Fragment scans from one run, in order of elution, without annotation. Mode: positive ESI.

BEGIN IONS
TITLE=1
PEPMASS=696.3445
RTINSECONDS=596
337.025 15
393.087 20
469.118 5
525.183 17
581.245 73
582.249 19
637.309 22
638.311 10
659.289 100
660.294 29
END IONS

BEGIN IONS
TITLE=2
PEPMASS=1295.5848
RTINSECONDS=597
637.310 15
638.309 12
639.314 4
659.288 100
660.294 33
661.298 8
END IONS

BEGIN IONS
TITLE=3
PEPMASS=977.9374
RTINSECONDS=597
209.077 14
251.125 10
339.139 16
341.156 22
581.248 11
637.303 29
638.306 13
659.289 100
660.293 46
661.291 11
END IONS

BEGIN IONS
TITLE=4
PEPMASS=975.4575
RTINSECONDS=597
264.272 18
335.151 12
337.161 19
339.140 14
341.163 19
581.251 23
637.302 27
638.310 16
659.289 100
660.291 24
END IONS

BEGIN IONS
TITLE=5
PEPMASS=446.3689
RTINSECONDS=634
97.059 14
121.098 13
123.079 13
444.353 13
446.372 100
END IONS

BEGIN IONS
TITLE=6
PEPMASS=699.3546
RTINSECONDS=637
86.089 5
123.039 12
184.072 100
235.130 6
237.112 8
255.121 8
337.277 16
339.291 14
381.187 7
385.183 7
END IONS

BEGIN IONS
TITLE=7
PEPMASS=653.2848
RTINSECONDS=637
99.021 34
147.114 21
329.095 24
353.004 35
409.065 84
541.160 68
542.161 23
597.221 100
598.223 52
653.285 37
END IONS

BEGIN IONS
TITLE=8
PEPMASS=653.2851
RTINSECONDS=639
99.023 18
123.039 19
147.114 17
329.099 26
353.000 41
409.064 72
541.160 52
597.223 100
598.228 31
653.290 37
END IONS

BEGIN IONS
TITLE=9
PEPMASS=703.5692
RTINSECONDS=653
123.039 7
124.997 4
137.055 5
184.072 100
185.076 10
197.076 5
255.118 4
337.277 5
339.293 15
340.293 4
END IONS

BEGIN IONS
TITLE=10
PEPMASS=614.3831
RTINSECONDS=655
123.039 24
126.052 16
138.053 62
168.063 27
181.084 19
204.085 23
264.269 100
265.272 27
282.280 16
329.159 14
END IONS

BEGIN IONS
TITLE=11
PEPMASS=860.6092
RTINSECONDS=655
123.039 16
181.082 10
184.071 34
197.078 13
250.251 13
262.252 100
263.258 21
280.263 20
518.496 30
519.495 16
END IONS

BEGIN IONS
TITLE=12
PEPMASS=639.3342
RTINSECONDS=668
215.142 17
223.051 40
271.206 22
279.114 54
335.179 31
453.125 39
509.185 100
510.190 33
565.248 32
621.311 27
END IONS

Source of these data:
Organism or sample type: Homo sapiens
Instrument: maXis
Preparation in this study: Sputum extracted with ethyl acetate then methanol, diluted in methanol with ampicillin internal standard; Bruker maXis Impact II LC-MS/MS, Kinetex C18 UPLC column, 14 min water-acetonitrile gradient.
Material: sputum
Extract: ethyl acetate and methanol
Method: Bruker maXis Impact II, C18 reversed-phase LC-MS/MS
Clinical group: cystic fibrosis
Dataset: Longitudinal CF Sputum Samples
Tags: Cystic Fibrosis
Repository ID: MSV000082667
